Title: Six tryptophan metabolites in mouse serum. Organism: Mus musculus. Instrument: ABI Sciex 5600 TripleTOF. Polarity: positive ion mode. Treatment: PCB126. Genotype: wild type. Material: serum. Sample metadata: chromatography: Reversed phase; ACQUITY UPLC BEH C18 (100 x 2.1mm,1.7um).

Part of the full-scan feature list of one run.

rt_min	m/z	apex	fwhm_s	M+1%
0.71	347.2435	1.3e2	33	-
0.71	165.0898	1.2e2	14	-
0.71	153.1270	1.2e2	24	-
0.71	239.0915	1.1e2	24	-
0.71	271.2623	1.1e2	29	-
0.71	442.3366	9.6e1	12	-
0.71	269.0969	9.4e1	14	-
0.71	82.9968	8.9e1	17	-
0.75	310.8505	1.2e2	17	-
0.75	341.0934	6.8e1	17	-
0.75	181.9252	4.6e1	12	-
0.79	561.3240	1.1e2	17	-
0.79	553.3571	6.7e1	24	-
0.87	112.0060	1.4e3	7	-
0.87	146.1649	1.0e3	10	-
0.87	182.9621	8.5e2	7	-
0.99	191.0762	2.0e3	12	-
1.11	145.0481	1.8e3	12	-
1.11	119.0890	1.2e3	10	-
1.11	109.0276	1.1e3	10	-
1.15	370.0748	1.8e3	10	-
1.19	367.1227	2.1e3	7	-
1.19	70.0649	1.6e3	7	-
1.23	98.9838	8.2e2	31	-
1.27	308.0924	1.1e3	14	-
1.27	257.2477	8.8e2	24	-
1.27	176.1271	7.9e2	17	-
1.31	371.1002	1.2e3	24	-
1.31	273.1622	1.2e3	14	-
1.31	231.0104	9.2e2	12	-
1.31	164.9219	8.6e2	17	-
1.31	285.2803	8.6e2	24	-
1.31	389.2521	5.5e2	14	-
1.35	315.1804	8.1e2	24	-
1.43	189.1234	1.8e3	17	-
1.43	113.0340	1.7e3	7	-
1.43	61.0101	1.6e3	10	-
1.43	157.0344	1.1e3	7	-
1.43	249.1526	1.0e3	10	-
1.43	689.0639	9.8e2	12	-
1.43	764.0352	9.4e2	10	-
1.43	347.9743	6.3e2	19	-
1.43	129.0184	5.6e2	14	-
1.43	53.0131	5.3e2	12	-
1.47	279.5726	1.8e3	12	-
1.47	391.2836	1.7e3	14	-
1.47	236.9962	1.2e3	14	-
1.47	357.1917	6.9e2	21	-
1.47	356.9452	5.5e2	24	-
1.47	445.2792	3.8e2	19	-
1.51	733.1073	1.5e3	7	-
1.51	395.0755	1.3e3	7	-
1.51	382.0213	1.2e3	12	-
1.51	426.0106	1.0e3	14	-
1.51	329.1941	6.6e2	64	-
1.55	291.9864	1.3e3	10	-
1.55	324.0144	1.3e3	17	-
1.55	309.0475	1.0e3	17	-
1.55	219.0184	1.0e3	10	-
1.55	301.1619	7.7e2	55	-
1.55	365.1135	4.5e2	21	-
1.59	316.9871	8.7e2	10	-
1.59	332.9595	5.1e2	17	-
1.59	230.1569	2.9e2	12	-
1.59	669.0771	2.5e2	33	-
1.63	291.1050	1.7e3	10	-
1.63	247.0130	6.1e2	12	-
1.63	344.9821	5.0e2	26	-
1.63	233.1131	4.9e2	26	-
1.63	299.9539	2.5e2	14	-
1.63	469.1054	2.3e2	17	-
1.67	349.0621	3.9e2	21	-
1.67	343.0630	3.1e2	24	-
1.67	225.0835	2.9e2	21	-
1.67	172.9537	2.4e2	33	-
1.67	201.9556	2.1e2	40	-
1.70	380.0047	1.9e3	19	23
1.70	319.9829	1.4e3	21	-
1.70	353.0168	1.2e3	26	-
1.70	337.0444	7.2e2	29	-
1.70	394.9572	5.4e2	24	-
1.70	73.0279	5.3e2	26	-
1.70	435.0143	5.3e2	24	-
1.70	309.0875	4.4e2	45	-
1.70	450.9862	4.3e2	19	-
1.70	291.1397	3.7e2	14	-
1.70	387.0099	3.7e2	17	-
1.70	303.0068	3.5e2	38	-
1.70	55.0169	3.4e2	26	-
1.70	349.0096	3.3e2	21	-
1.70	713.1301	2.9e2	19	-
1.70	184.0857	2.0e2	12	-
1.70	91.0537	1.7e2	10	-
1.74	322.1074	1.1e3	14	-
1.74	171.1489	6.7e2	21	-
1.74	486.1164	4.7e2	33	-
1.74	240.1047	3.8e2	14	-
1.74	338.0500	3.2e2	19	-
1.74	205.0623	3.0e2	21	-
1.74	430.9839	2.7e2	24	-
